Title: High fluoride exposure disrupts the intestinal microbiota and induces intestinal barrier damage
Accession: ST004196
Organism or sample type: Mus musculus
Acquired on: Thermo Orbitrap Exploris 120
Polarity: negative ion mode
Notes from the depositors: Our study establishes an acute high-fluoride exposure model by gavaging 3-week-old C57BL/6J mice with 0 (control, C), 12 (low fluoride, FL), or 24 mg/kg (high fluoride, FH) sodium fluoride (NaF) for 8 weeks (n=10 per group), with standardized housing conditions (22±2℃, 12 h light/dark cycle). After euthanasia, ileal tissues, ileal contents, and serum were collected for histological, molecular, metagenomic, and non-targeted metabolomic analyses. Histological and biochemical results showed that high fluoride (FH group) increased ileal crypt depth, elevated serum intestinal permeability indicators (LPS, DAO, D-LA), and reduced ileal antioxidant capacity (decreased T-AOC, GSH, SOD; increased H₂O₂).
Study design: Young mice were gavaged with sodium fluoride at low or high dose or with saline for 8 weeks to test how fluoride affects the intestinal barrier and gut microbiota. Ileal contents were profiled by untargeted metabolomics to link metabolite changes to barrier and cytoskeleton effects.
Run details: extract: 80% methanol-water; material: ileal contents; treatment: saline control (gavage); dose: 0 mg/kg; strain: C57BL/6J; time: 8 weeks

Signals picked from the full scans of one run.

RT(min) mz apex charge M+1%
5.48 485.3263 1.3e6 1 32
5.48 470.3477 1.3e6 1 27
5.48 277.1803 9.5e5 1 22
5.48 763.5760 4.9e5 - -
5.48 309.2065 1.1e6 1 22
5.48 636.2599 9.8e5 1 40
5.48 293.2116 8.3e5 - -
5.48 201.8017 7.5e5 - -
5.48 660.2598 5.6e5 - -
5.48 554.3002 5.0e5 - -
5.49 371.2542 2.2e6 - -
5.49 910.6160 2.1e6 1 53
5.49 459.2717 1.9e6 - -
5.49 934.6178 1.0e6 1 68
5.49 471.1794 8.7e5 1 35
5.50 764.5496 7.3e5 - -
5.50 795.6476 7.0e5 - -
5.50 477.2450 2.0e6 1 22
5.50 482.2513 8.1e5 - -
5.50 494.2144 8.0e5 - -
5.50 884.5050 6.8e5 1 83
5.50 616.4605 5.8e5 - -
5.50 824.5126 5.4e5 - -
5.50 511.1863 5.1e5 - -
5.50 332.1894 4.9e5 - -
5.50 677.2987 4.9e5 1 64
5.51 489.2152 2.5e6 1 30
5.51 430.2615 2.4e6 1 21
5.51 969.6670 1.1e6 1 83
5.51 863.6024 1.1e6 1 67
5.51 394.2935 1.1e6 - -
5.51 511.2247 9.1e5 - -
5.51 763.5426 7.6e5 - -
5.51 517.3063 7.0e5 - -
5.51 507.2263 5.5e5 - -
5.51 109.3236 5.1e5 - -
5.51 907.5948 3.0e6 1 45
5.51 438.1981 2.4e6 1 25
5.51 577.3736 2.2e6 1 35
5.51 87.2878 2.1e6 - -
5.51 195.8966 6.0e5 - -
5.51 512.1818 5.3e5 - -
5.52 799.5710 2.4e6 1 52
5.52 98.9389 2.0e6 - -
5.52 797.5564 6.5e5 - -
5.52 321.2095 6.4e5 - -
5.52 591.3524 6.4e5 - -
5.52 114.9338 2.8e6 - -
5.52 507.2043 6.7e5 - -
5.52 320.2260 6.5e5 - -
5.52 86.8409 6.2e5 - -
5.52 883.6260 5.1e5 - -
5.53 425.2454 1.1e6 1 30
5.53 865.4994 6.0e5 - -
5.53 492.7625 5.6e5 - -
5.53 952.7949 4.9e5 - -
5.53 405.2758 4.9e5 - -
5.53 489.1935 1.9e6 1 34
5.53 454.2799 1.6e6 1 30
5.53 510.1848 1.5e6 - -
5.53 118.9266 1.3e6 - -
5.53 883.5001 1.1e6 - -
5.53 279.7665 7.2e5 - -
5.53 905.5809 5.9e5 - -
5.53 823.6075 5.8e5 - -
5.53 839.6007 5.1e5 - -
5.53 591.1348 3.0e6 1 46
5.53 554.1234 1.2e6 1 28
5.53 866.5006 7.9e5 1 58
5.53 520.3019 7.8e5 - -
5.53 194.9054 6.2e5 - -
5.53 532.2103 5.4e5 - -
5.54 602.4451 9.7e5 1 54
5.54 277.7696 8.5e5 - -
5.54 531.2027 8.1e5 - -
5.54 515.2059 2.2e6 1 30
5.54 844.5706 1.1e6 1 47
5.54 552.1267 1.0e6 1 33
5.54 200.8585 8.4e5 - -
5.55 539.2150 8.3e5 1 38
5.55 460.2749 6.0e5 - -
5.55 847.6078 2.5e6 1 51
5.55 295.2273 1.5e6 1 20
5.55 429.2748 9.3e5 1 23
5.55 201.8016 8.1e5 - -
5.55 234.8194 7.4e5 - -
5.55 552.2034 5.8e5 1 45
5.55 316.7783 5.7e5 - -
5.55 471.3111 5.0e5 - -
5.56 555.2410 8.6e5 1 42
5.56 337.2378 6.9e5 - -
5.56 317.2115 6.6e5 - -
5.57 501.3213 3.9e6 1 33
5.57 504.3686 2.8e6 1 36
5.57 886.6162 8.3e5 1 56
5.57 527.3007 1.6e6 1 37
5.57 762.5723 9.2e5 1 51
5.57 614.3455 4.9e5 1 40
5.58 612.2601 3.1e6 1 38
5.58 530.3017 1.5e6 1 31
